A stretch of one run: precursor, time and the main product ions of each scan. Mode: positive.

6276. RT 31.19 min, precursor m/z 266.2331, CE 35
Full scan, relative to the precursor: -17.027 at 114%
BEGIN PEAKS
166.0503[813]
167.1380[452]
174.0072[574]
202.0193[5107]
237.9961[10000]
248.0752[1048]
249.0445[5449]
251.1714[424]
END PEAKS

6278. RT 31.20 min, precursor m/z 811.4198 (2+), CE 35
BEGIN PEAKS
666.4896[872]
679.8648[793]
680.5253[3877]
722.7823[986]
736.9411[10000]
788.2908[1267]
789.0045[687]
793.7644[930]
1066.4819[649]
1164.4775[589]
1165.4823[1473]
1166.6255[505]
1222.5726[655]
END PEAKS

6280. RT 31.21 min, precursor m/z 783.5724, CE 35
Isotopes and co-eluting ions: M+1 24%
BEGIN PEAKS
371.7880[1187]
375.1256[1440]
439.3137[1302]
446.7184[1317]
467.4453[1681]
502.4903[10000]
520.5786[2654]
521.4167[5303]
562.7570[1792]
569.5494[1725]
643.1556[3911]
650.3671[1287]
673.5203[1506]
692.0309[2429]
739.2538[2435]
761.5115[1411]
764.8940[2273]
766.2100[2343]
END PEAKS

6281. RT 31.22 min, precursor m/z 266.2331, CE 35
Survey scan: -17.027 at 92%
BEGIN PEAKS
166.1042[1078]
167.0990[801]
174.0311[638]
202.0672[6108]
222.8339[447]
237.9954[10000]
239.0127[598]
248.2437[728]
249.1901[2815]
END PEAKS

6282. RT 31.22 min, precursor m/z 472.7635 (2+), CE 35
BEGIN PEAKS
184.0970[5435]
412.3577[709]
428.4349[1301]
672.3979[411]
717.4125[715]
761.3401[10000]
762.3454[1450]
END PEAKS

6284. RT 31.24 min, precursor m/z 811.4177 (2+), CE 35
BEGIN PEAKS
665.9488[612]
666.5716[1096]
680.3466[5601]
723.0082[1531]
728.5543[500]
736.4622[2252]
737.1705[10000]
788.4759[1902]
793.6928[1143]
995.4379[427]
1065.4053[484]
1066.4167[795]
1164.4807[776]
1165.4886[1802]
1166.4406[522]
1222.5619[775]
END PEAKS

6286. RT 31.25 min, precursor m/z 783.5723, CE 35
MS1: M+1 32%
BEGIN PEAKS
455.2510[5898]
502.2455[10000]
503.5292[7139]
520.4066[5874]
521.4180[5859]
551.7098[6450]
553.0730[5132]
559.2745[7095]
599.4225[6240]
600.5237[2207]
620.8632[2104]
621.5748[4492]
631.2626[4412]
669.6321[7271]
679.0729[5337]
721.3984[4531]
747.0853[3167]
765.3354[3667]
END PEAKS

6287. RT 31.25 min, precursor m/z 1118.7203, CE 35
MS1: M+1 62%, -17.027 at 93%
BEGIN PEAKS
403.1426[2017]
469.5111[1327]
598.8857[771]
639.5333[1664]
661.2818[1459]
678.4438[786]
793.8063[2218]
835.2820[2302]
902.6655[2034]
911.5883[1178]
938.3187[2407]
949.4252[731]
954.3176[1134]
956.2980[10000]
987.8743[2343]
989.3556[886]
1034.2129[1018]
END PEAKS

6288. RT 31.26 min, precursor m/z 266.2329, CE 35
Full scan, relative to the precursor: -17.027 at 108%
BEGIN PEAKS
166.0535[1323]
167.0926[764]
174.1245[518]
195.1716[691]
202.0816[5186]
237.9465[10000]
248.1918[439]
249.2484[431]
END PEAKS

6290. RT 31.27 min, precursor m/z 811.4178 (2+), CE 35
BEGIN PEAKS
665.9173[652]
666.5677[939]
680.1994[4238]
681.0071[1538]
722.9438[1492]
728.1707[793]
736.7679[10000]
737.4621[3325]
788.4946[2218]
793.6745[976]
1065.5939[426]
1066.4260[610]
1164.4305[857]
1165.5079[2019]
1166.5549[617]
1222.5076[791]
END PEAKS

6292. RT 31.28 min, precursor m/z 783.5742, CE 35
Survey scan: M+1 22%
BEGIN PEAKS
295.1092[1323]
455.3759[914]
472.2595[2145]
502.4526[10000]
503.4985[6245]
521.3802[3828]
557.2772[1660]
576.3123[1654]
598.3004[1093]
599.2747[829]
622.6487[2644]
678.2991[1333]
701.8878[974]
720.9147[1111]
732.5585[3203]
734.0781[1738]
747.3714[2512]
765.5930[956]
END PEAKS

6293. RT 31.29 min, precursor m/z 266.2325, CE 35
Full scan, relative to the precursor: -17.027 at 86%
BEGIN PEAKS
166.0191[1036]
167.0247[751]
174.0682[437]
202.0388[5171]
238.0242[10000]
249.1934[1705]
END PEAKS

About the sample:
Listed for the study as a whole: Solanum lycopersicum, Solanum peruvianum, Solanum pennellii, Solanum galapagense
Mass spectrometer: LTQ-FT (Thermo Fisher Scientific)
This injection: organism: Solanum lycopersicum; tissue: fruit; cultivar: Micro-Tom
Dataset: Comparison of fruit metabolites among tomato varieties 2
